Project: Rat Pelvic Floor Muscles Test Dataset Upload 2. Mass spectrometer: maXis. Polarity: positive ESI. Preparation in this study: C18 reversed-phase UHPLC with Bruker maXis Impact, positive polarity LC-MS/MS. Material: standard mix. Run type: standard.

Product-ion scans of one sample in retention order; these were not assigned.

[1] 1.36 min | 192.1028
data = [(69.0466, 1), (83.0619, 6), (109.0396, 4), (110.0718, 25), (111.0566, 1), (123.0428, 13), (138.0664, 100)]

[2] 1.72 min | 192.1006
data = [(69.0473, 1), (83.0614, 6), (109.0399, 3), (110.0720, 20), (111.0553, 1), (123.0432, 13), (138.0662, 100)]

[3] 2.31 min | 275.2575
data = [(110.0717, 6), (138.0648, 43), (139.0668, 12), (195.0876, 100), (196.0925, 7)]

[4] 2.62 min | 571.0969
data = [(195.0903, 2), (197.0790, 2), (293.0136, 17), (295.0070, 3), (295.1253, 2), (295.1531, 6), (301.0729, 100), (302.0744, 11), (303.0784, 4)]

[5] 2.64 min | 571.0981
data = [(194.0810, 2), (195.0892, 3), (267.1205, 2), (271.0340, 3), (293.0148, 11), (294.0103, 2), (295.0044, 3), (295.1108, 5), (301.0725, 100), (302.0775, 11), (303.0700, 5), (319.0823, 2), (337.1102, 3)]

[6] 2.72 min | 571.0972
data = [(156.0101, 1), (226.0229, 3), (272.0332, 1), (279.0899, 1), (293.0133, 15), (294.0192, 2), (295.0122, 1), (295.1170, 1), (296.1550, 1), (297.1319, 1), (301.0730, 100), (302.0752, 19), (303.0715, 7), (311.0240, 1)]

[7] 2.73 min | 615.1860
data = [(156.0127, 1), (195.0895, 2), (221.0331, 1), (271.0302, 2), (293.0136, 2), (301.0740, 15), (302.0736, 2), (335.1813, 2), (337.1049, 100), (338.1076, 17), (339.1108, 3), (365.1343, 1)]

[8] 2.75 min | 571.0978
data = [(146.0705, 2), (226.0253, 3), (271.0346, 2), (293.0137, 16), (295.0125, 2), (295.1168, 2), (295.1547, 1), (301.0728, 100), (302.0757, 15), (303.0723, 5), (311.0200, 1)]

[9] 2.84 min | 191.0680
data = [(103.0583, 5), (107.0517, 5), (109.0388, 5), (110.0721, 23), (123.0420, 12), (133.0502, 6), (138.0664, 100), (144.0795, 7)]

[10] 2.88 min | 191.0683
data = [(69.0472, 7), (107.0500, 10), (110.0717, 26), (118.0645, 6), (123.0434, 19), (132.0714, 5), (135.0423, 5), (138.0662, 100), (148.0748, 6)]

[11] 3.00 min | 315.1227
data = [(97.0651, 3), (105.0341, 36), (106.0369, 4), (142.0849, 4), (149.0586, 100), (150.0629, 11), (151.0640, 4)]

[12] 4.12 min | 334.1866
data = [(105.0336, 32), (106.0359, 3), (123.0812, 4), (149.0597, 100), (150.0618, 7), (169.0891, 3), (195.0887, 6)]

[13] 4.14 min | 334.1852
data = [(81.0710, 3), (97.0653, 4), (99.0435, 3), (105.0343, 29), (123.0797, 5), (149.0596, 100), (150.0619, 14), (165.0507, 4), (195.0850, 4)]

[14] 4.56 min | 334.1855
data = [(101.0595, 4), (105.0339, 23), (109.0655, 4), (131.0731, 4), (141.0916, 3), (142.0981, 3), (149.0589, 100), (150.0638, 14), (278.1876, 4)]

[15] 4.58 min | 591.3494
data = [(91.0550, 1), (105.0704, 1), (117.0700, 2), (191.0848, 1), (233.1316, 14), (234.1348, 3), (278.1901, 100), (279.1934, 22), (280.1957, 2)]

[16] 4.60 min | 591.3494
data = [(91.0552, 1), (105.0698, 1), (117.0705, 2), (191.0856, 1), (195.0905, 2), (233.1327, 14), (234.1370, 2), (278.1901, 100), (279.1930, 16), (280.1961, 2)]

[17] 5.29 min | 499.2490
data = [(97.0657, 12), (121.0674, 6), (123.0410, 15), (123.0796, 9), (181.0815, 22), (183.0600, 6), (193.0831, 9), (195.0884, 100), (196.0900, 11), (197.0779, 12), (207.0927, 5), (209.0778, 8), (223.0994, 7), (237.1107, 12), (239.0889, 10), (239.1259, 8), (253.1003, 6), (255.1189, 17), (293.1914, 6), (297.1235, 6), (301.1049, 6), (309.1697, 8), (327.2281, 5), (367.2007, 5), (369.1926, 7)]

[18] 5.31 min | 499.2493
data = [(97.0640, 6), (121.0633, 13), (123.0420, 26), (137.0587, 14), (138.0647, 12), (165.0516, 9), (169.0881, 7), (177.0890, 7), (179.0673, 8), (181.0820, 11), (195.0881, 100), (196.0849, 6), (197.0816, 10), (209.0799, 18), (253.1034, 8), (253.1399, 11), (265.0989, 6), (295.1570, 9), (309.1685, 9), (311.1461, 8), (325.1595, 5), (339.1396, 6), (369.1944, 9)]

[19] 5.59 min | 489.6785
data = [(258.0792, 1), (268.0963, 32), (269.0989, 6), (276.0903, 3), (286.1058, 3), (294.1002, 4), (301.0967, 1), (305.0823, 3), (314.0863, 24), (315.0905, 2), (316.0841, 2), (319.0984, 8), (328.1017, 49), (329.1046, 4), (330.0993, 1), (333.1133, 28), (333.3444, 2), (334.1017, 5), (335.1064, 1), (336.1193, 2), (342.1178, 100), (343.1207, 10), (344.1159, 2), (360.0748, 2), (378.0855, 2), (388.1060, 8), (389.1088, 2), (489.6776, 6)]

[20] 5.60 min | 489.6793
data = [(258.0770, 1), (268.0965, 35), (269.0984, 8), (276.0901, 3), (286.1063, 4), (287.1085, 1), (294.1018, 5), (301.0965, 1), (305.0812, 4), (314.0867, 27), (315.0887, 4), (316.0850, 4), (319.0986, 11), (328.1022, 50), (329.1056, 5), (333.1139, 21), (333.3440, 1), (334.0994, 6), (335.1016, 1), (336.1198, 2), (342.1176, 100), (343.1210, 10), (344.1171, 2), (360.0752, 2), (378.0850, 3), (388.1068, 10), (389.1100, 2), (489.6786, 4)]

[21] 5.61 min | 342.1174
data = [(105.0341, 10), (111.0805, 4), (113.0601, 3), (133.0997, 3), (163.0753, 6), (184.1169, 4), (209.0743, 5), (212.1071, 8), (245.0645, 3), (258.0856, 3), (268.0967, 100), (269.0978, 15), (276.0900, 4), (285.0983, 3), (286.1085, 11), (294.1057, 5), (316.0839, 6), (328.0983, 5), (333.1173, 4), (334.0966, 8), (342.1162, 3)]

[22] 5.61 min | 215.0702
data = [(71.9530, 8), (103.0079, 10), (121.0183, 23), (123.0820, 18), (156.0796, 6), (168.0840, 8), (173.0692, 7), (184.1110, 81), (185.1141, 8), (212.1058, 100)]

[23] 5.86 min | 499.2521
data = [(121.0646, 10), (123.0418, 30), (123.0791, 5), (138.0640, 6), (139.0730, 9), (151.0710, 7), (177.0861, 10), (179.1054, 11), (180.0730, 6), (181.0454, 6), (181.0829, 25), (193.0823, 12), (195.0877, 100), (196.0880, 15), (197.0773, 6), (209.0768, 7), (219.1351, 6), (223.0906, 8), (236.1347, 7), (237.1084, 12), (239.0951, 7), (239.1256, 6), (253.1052, 8), (253.1416, 9), (255.1187, 21), (267.1245, 6), (369.1896, 9), (497.2202, 8)]

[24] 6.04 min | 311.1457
data = [(97.0669, 6), (105.0342, 13), (105.0704, 6), (123.0799, 6), (137.0938, 6), (149.0598, 13), (157.0161, 5), (163.0722, 8), (181.0809, 12), (193.0865, 8), (203.1095, 5), (212.1052, 11), (237.1092, 6), (268.0979, 100), (269.1078, 6), (286.1080, 11)]

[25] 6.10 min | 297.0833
data = [(73.0478, 11), (92.0563, 4), (109.1020, 4), (121.1015, 7), (123.0791, 3), (139.0051, 3), (149.1315, 4), (209.0105, 5), (225.0428, 57), (226.0420, 13), (227.0207, 4), (227.0397, 8), (228.9987, 4), (248.9953, 6), (265.0202, 17), (266.0170, 5), (266.9977, 67), (267.9985, 17), (268.9959, 14), (281.0490, 26), (282.0564, 6), (283.0298, 100), (284.0296, 24), (285.0282, 20), (286.0107, 5), (295.1199, 6)]

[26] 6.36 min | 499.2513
data = [(95.0854, 5), (97.0659, 6), (115.0744, 7), (123.0405, 22), (137.0588, 18), (138.0669, 10), (163.0725, 5), (164.0750, 7), (165.0502, 5), (179.0658, 6), (179.1046, 11), (181.0832, 16), (183.0602, 8), (195.0879, 100), (196.0898, 18), (197.0795, 8), (209.0786, 18), (211.0922, 7), (223.0915, 11), (235.1333, 5), (237.1068, 11), (253.1396, 5), (283.1189, 6), (295.1510, 7), (351.1752, 5), (369.1866, 17), (497.2333, 5), (499.2527, 7)]

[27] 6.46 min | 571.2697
data = [(121.0613, 11), (123.0435, 34), (123.0815, 8), (137.0580, 15), (139.0066, 6), (139.0696, 8), (177.0918, 6), (179.0671, 12), (179.1034, 6), (181.0816, 11), (193.0788, 9), (195.0882, 100), (196.0915, 14), (197.0788, 12), (207.0973, 6), (209.0786, 14), (211.0961, 7), (237.1130, 15), (239.0957, 6), (239.1236, 7), (253.1068, 6), (253.1377, 5), (255.1198, 11), (263.1251, 7), (267.1156, 8), (285.1334, 6), (295.1509, 6), (311.1440, 7)]

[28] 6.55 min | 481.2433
data = [(121.0619, 16), (123.0432, 28), (123.0799, 11), (137.0575, 12), (163.0715, 6), (164.0787, 7), (165.0885, 6), (177.0889, 7), (191.0695, 9), (193.0819, 6), (195.0866, 100), (195.1373, 5), (196.0918, 15), (209.0812, 8), (223.0940, 11), (235.1269, 11), (237.1062, 10), (253.1053, 6), (293.1294, 6), (351.1851, 6), (363.2518, 5)]

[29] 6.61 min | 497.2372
data = [(97.0672, 8), (109.0646, 4), (121.0622, 9), (123.0425, 19), (135.0773, 4), (137.0560, 13), (139.0725, 4), (155.0689, 3), (165.0518, 10), (179.0653, 4), (179.1049, 10), (181.0838, 13), (183.0613, 6), (193.0831, 8), (195.0873, 100), (196.0891, 11), (209.0759, 10), (223.0950, 4), (237.1080, 8), (239.0904, 4), (253.1078, 5), (253.1451, 4), (255.1237, 7), (265.1129, 4), (293.1367, 4), (295.1107, 4), (307.1416, 4), (435.1979, 4)]

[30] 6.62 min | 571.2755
data = [(97.0676, 7), (109.0666, 7), (121.0608, 8), (123.0419, 33), (123.1178, 5), (137.0580, 11), (138.0645, 9), (153.0533, 8), (179.0689, 14), (181.0832, 23), (195.0885, 100), (196.0890, 16), (197.0780, 13), (209.0762, 7), (209.1176, 7), (235.1293, 7), (239.1261, 7), (251.1255, 8), (253.1044, 6), (255.1193, 11), (267.1198, 9), (283.1151, 7), (295.1528, 6), (311.1494, 11), (321.1714, 6), (324.1516, 6), (329.1544, 11), (569.2924, 7)]

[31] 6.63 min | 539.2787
data = [(97.0653, 7), (123.0429, 17), (137.0567, 7), (137.0948, 4), (138.0643, 4), (163.0759, 4), (165.0511, 5), (177.0890, 4), (181.0859, 7), (193.0818, 6), (195.0871, 100), (196.0909, 13), (197.0817, 5), (209.0805, 9), (221.1173, 10), (223.0933, 4), (235.1327, 6), (237.1118, 9), (251.1288, 5), (253.1023, 4), (253.1397, 5), (254.1079, 6), (293.1413, 8), (295.1164, 7), (295.1484, 5), (309.2022, 5), (337.1013, 7), (503.3502, 4)]

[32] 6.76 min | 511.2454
data = [(97.0662, 4), (99.0459, 3), (121.0642, 5), (123.0417, 14), (123.0813, 3), (137.0584, 7), (138.0660, 3), (165.0516, 5), (179.0690, 5), (181.0818, 12), (183.0621, 3), (193.0790, 8), (195.0877, 100), (196.0896, 15), (197.0886, 3), (205.0840, 4), (209.0771, 9), (221.1146, 3), (223.0919, 7), (239.0857, 4), (249.1082, 3), (251.0844, 5), (251.1260, 4), (253.1395, 4), (267.1199, 7), (295.1527, 6), (325.1599, 3), (509.2824, 3)]

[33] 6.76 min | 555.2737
data = [(97.0682, 3), (99.0451, 5), (123.0415, 13), (123.0774, 4), (124.0840, 4), (137.0551, 8), (138.0663, 6), (179.0654, 3), (181.0833, 10), (193.0848, 4), (195.0871, 100), (196.0878, 10), (197.0831, 7), (209.0766, 5), (223.0938, 8), (235.1304, 4), (237.1065, 5), (239.0921, 3), (251.1250, 8), (253.1015, 4), (263.1247, 4), (267.1189, 7), (293.1333, 5), (295.1511, 5), (309.1287, 5), (311.1461, 7), (325.1701, 4), (365.1942, 4)]

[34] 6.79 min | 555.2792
data = [(113.0597, 7), (121.0627, 6), (123.0418, 25), (123.0788, 8), (125.0210, 4), (135.0798, 5), (137.0580, 11), (164.0785, 6), (177.0871, 6), (179.0690, 7), (181.0836, 12), (181.1211, 4), (195.0876, 100), (196.0904, 11), (197.0771, 5), (205.0815, 4), (209.0797, 8), (219.0960, 5), (221.1162, 6), (223.0905, 5), (235.1302, 7), (237.1113, 9), (253.1412, 7), (255.1216, 6), (267.1197, 5), (297.1315, 4), (313.1627, 7), (353.1933, 5)]

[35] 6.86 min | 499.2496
data = [(109.0664, 6), (121.0616, 9), (123.0417, 33), (123.0807, 5), (137.0570, 7), (137.0956, 6), (138.0639, 7), (139.0714, 6), (165.0882, 5), (175.1117, 6), (177.0884, 9), (179.0665, 11), (179.1048, 8), (181.0849, 12), (193.0839, 13), (195.0884, 100), (196.0898, 13), (197.0778, 7), (209.0771, 11), (211.0961, 5), (223.0929, 6), (237.1090, 11), (255.1192, 15), (265.1029, 7), (283.1120, 6), (293.1400, 5), (293.1670, 6), (311.1471, 7)]

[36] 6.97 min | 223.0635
data = [(95.0871, 24), (149.0216, 41), (150.0284, 23), (191.0002, 37), (209.0108, 100)]

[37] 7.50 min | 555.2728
data = [(97.0651, 8), (123.0406, 18), (123.0799, 10), (137.0555, 9), (139.0747, 9), (181.0836, 14), (193.0829, 5), (195.0885, 100), (196.0920, 15), (197.0775, 6), (209.0776, 11), (221.1161, 9), (223.0930, 6), (235.1305, 6), (237.1110, 7), (251.1236, 6), (267.1176, 7), (271.1162, 6), (295.1189, 5), (295.1503, 8), (309.1353, 6), (309.1713, 5), (311.1486, 5), (323.1495, 5), (325.1598, 5), (355.1683, 5), (553.2655, 5), (553.3004, 7)]

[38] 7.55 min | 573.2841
data = [(97.0636, 7), (121.0624, 15), (123.0421, 50), (123.0808, 10), (137.0572, 29), (177.0888, 8), (179.1037, 8), (181.0831, 26), (183.0623, 7), (195.0881, 100), (196.0919, 22), (197.0768, 14), (211.0931, 12), (221.1143, 6), (237.1117, 7), (239.0918, 9), (251.1301, 8), (253.1039, 12), (255.1193, 15), (267.1224, 10), (269.1364, 6), (311.1476, 16), (313.1635, 8), (323.1497, 8), (327.1449, 13), (329.1562, 12), (443.2305, 8), (571.2850, 7)]

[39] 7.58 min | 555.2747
data = [(121.0611, 5), (123.0414, 14), (123.0820, 4), (137.0576, 7), (138.0643, 7), (179.0674, 5), (179.1042, 5), (181.0833, 11), (193.0829, 5), (195.0876, 100), (196.0900, 15), (197.0758, 9), (209.0761, 6), (211.0950, 5), (223.0927, 6), (235.1273, 4), (237.1115, 5), (251.1191, 4), (253.1044, 5), (255.1206, 6), (267.1150, 7), (269.1346, 4), (277.1365, 4), (293.1326, 4), (295.1158, 4), (309.1301, 6), (311.1453, 5), (553.2935, 4)]

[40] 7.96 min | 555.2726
data = [(121.0635, 9), (123.0413, 37), (123.0784, 11), (137.0598, 11), (138.0660, 10), (151.0746, 7), (153.0534, 7), (165.0897, 6), (177.0874, 8), (179.0658, 7), (181.0823, 21), (195.0879, 100), (196.0871, 8), (197.0755, 9), (209.0746, 8), (211.0942, 10), (223.0939, 15), (237.1097, 13), (251.1230, 7), (255.1161, 9), (281.1306, 8), (285.1344, 7), (293.1398, 7), (295.1551, 7), (309.1303, 6), (309.1654, 13), (311.1461, 13), (365.1964, 6)]

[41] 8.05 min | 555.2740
data = [(111.0788, 6), (121.0624, 5), (123.0417, 20), (137.0567, 11), (138.0637, 6), (139.0750, 8), (153.0525, 5), (163.0723, 5), (179.1035, 7), (181.0831, 11), (193.0840, 5), (195.0878, 100), (196.0712, 4), (196.0862, 7), (197.0808, 11), (209.0812, 6), (237.1096, 8), (239.1263, 5), (267.1172, 10), (293.1364, 5), (295.1140, 10), (295.1530, 8), (297.1312, 5), (309.1283, 7), (309.1624, 6), (311.1463, 7), (351.1775, 8), (553.2576, 4)]

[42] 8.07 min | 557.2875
data = [(121.0631, 13), (123.0412, 36), (123.0810, 10), (125.0204, 7), (137.0569, 17), (164.0829, 7), (179.0666, 8), (181.0825, 26), (183.0613, 11), (193.0851, 8), (195.0887, 100), (196.0940, 10), (197.0782, 11), (209.0789, 13), (223.0929, 10), (237.1080, 8), (239.0909, 8), (251.1264, 8), (253.1028, 10), (253.1430, 10), (255.1187, 14), (281.1282, 7), (295.1137, 7), (295.1524, 7), (309.1696, 6), (311.1418, 9), (427.2285, 7), (555.2800, 7)]

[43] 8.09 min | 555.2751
data = [(99.0466, 5), (123.0421, 18), (123.0808, 7), (137.0565, 8), (138.0620, 5), (139.0755, 5), (161.0918, 5), (177.0856, 5), (179.1045, 6), (181.0831, 16), (193.0834, 7), (195.0878, 100), (196.0906, 8), (197.0782, 10), (209.0753, 6), (223.0950, 10), (237.1085, 6), (251.1229, 7), (253.1058, 6), (253.1409, 8), (267.1213, 6), (293.1353, 6), (295.1182, 6), (295.1518, 9), (309.1325, 7), (311.1472, 6), (325.1577, 6), (553.3049, 7)]

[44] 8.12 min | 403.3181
data = [(93.0708, 7), (95.0463, 7), (97.0657, 8), (115.0751, 7), (121.1033, 6), (123.0410, 13), (137.0566, 9), (137.0996, 8), (181.0834, 9), (195.0997, 6), (197.0758, 16), (263.1539, 6), (401.2994, 6), (403.3196, 100)]

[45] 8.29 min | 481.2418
data = [(121.0628, 10), (123.0418, 42), (123.0828, 10), (137.0598, 10), (139.1113, 9), (149.0943, 8), (163.0735, 8), (177.0882, 12), (179.1042, 9), (181.0842, 12), (193.0846, 16), (195.0874, 100), (196.0909, 10), (205.0818, 8), (209.0733, 11), (221.0900, 9), (223.0976, 15), (235.1348, 10), (237.1083, 19), (249.1109, 12), (251.0892, 10), (251.1268, 11), (253.1051, 12), (267.1176, 14), (279.1178, 9), (295.1498, 11), (479.2595, 17), (481.2408, 13)]

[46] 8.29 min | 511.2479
data = [(95.0868, 6), (109.1021, 6), (121.0622, 9), (123.0412, 20), (123.1165, 5), (137.0568, 21), (138.0631, 6), (169.0441, 6), (177.0880, 7), (179.0667, 10), (181.0837, 9), (193.0839, 11), (195.0869, 100), (196.0923, 12), (197.0757, 6), (209.0777, 16), (221.1161, 6), (223.0935, 9), (237.1071, 6), (239.1292, 5), (249.1133, 5), (251.1256, 9), (253.1071, 6), (267.1201, 23), (277.1485, 10), (295.1150, 6), (323.1420, 7), (323.1838, 8)]

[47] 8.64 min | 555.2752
data = [(121.0626, 10), (123.0432, 39), (137.0569, 14), (138.0649, 7), (179.0678, 9), (179.1056, 8), (181.0849, 18), (193.0826, 7), (195.0873, 100), (196.0912, 9), (197.0816, 8), (207.1002, 6), (209.0774, 11), (223.0913, 13), (235.0928, 6), (237.1066, 7), (251.1240, 16), (253.1043, 11), (255.1175, 9), (267.1180, 7), (281.1375, 9), (293.1703, 7), (295.1166, 6), (295.1485, 10), (309.1359, 8), (309.1653, 7), (311.1460, 17), (351.1751, 8)]

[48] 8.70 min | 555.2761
data = [(113.0609, 6), (121.0633, 9), (123.0417, 32), (123.0821, 11), (137.0576, 11), (139.0717, 7), (163.0711, 7), (179.0644, 10), (179.1053, 6), (181.0829, 22), (183.0632, 6), (195.0879, 100), (196.0888, 11), (197.0780, 9), (209.0785, 11), (221.1179, 6), (223.0928, 12), (235.1319, 7), (237.1081, 22), (251.1237, 11), (253.1027, 6), (255.1204, 10), (267.1186, 12), (295.1142, 7), (295.1523, 11), (309.1678, 6), (313.1622, 7), (425.2146, 6)]

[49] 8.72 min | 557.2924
data = [(123.0416, 43), (137.0587, 14), (138.0634, 15), (177.0905, 12), (179.0677, 11), (181.0838, 21), (183.0619, 9), (193.0836, 9), (195.0882, 100), (196.0929, 14), (197.0779, 13), (209.0782, 10), (223.0919, 14), (237.1067, 12), (239.0869, 9), (239.1214, 9), (251.1243, 15), (253.1045, 17), (253.1433, 7), (255.1216, 11), (267.1205, 9), (295.1538, 9), (309.1677, 8), (311.1448, 7), (329.1592, 9), (367.2053, 7), (369.1909, 7), (555.2851, 9)]

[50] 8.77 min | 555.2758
data = [(123.0423, 26), (137.0577, 20), (177.0905, 8), (179.0656, 9), (181.0830, 20), (193.0822, 9), (195.0871, 100), (196.0859, 7), (197.0798, 9), (209.0783, 6), (221.1177, 6), (223.0906, 9), (237.1081, 6), (239.1215, 6), (249.1091, 7), (251.1210, 6), (253.1420, 5), (255.1174, 7), (265.1064, 5), (277.1412, 8), (279.1198, 6), (283.1121, 6), (295.1133, 7), (295.1500, 8), (311.1480, 8), (313.1625, 8), (351.1775, 5), (553.2581, 5)]

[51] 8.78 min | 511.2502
data = [(121.0642, 10), (123.0413, 23), (123.0808, 8), (137.0555, 18), (138.0646, 10), (153.0905, 7), (177.0876, 7), (181.0845, 13), (183.0606, 9), (193.0828, 8), (195.0862, 100), (196.0920, 8), (197.0768, 7), (205.0809, 8), (209.0765, 10), (221.1153, 10), (223.0942, 14), (237.1096, 10), (239.0866, 6), (249.1090, 12), (251.1220, 10), (253.1064, 6), (267.1189, 15), (269.1383, 8), (281.1395, 8), (309.1306, 7), (325.1695, 6), (511.2502, 9)]
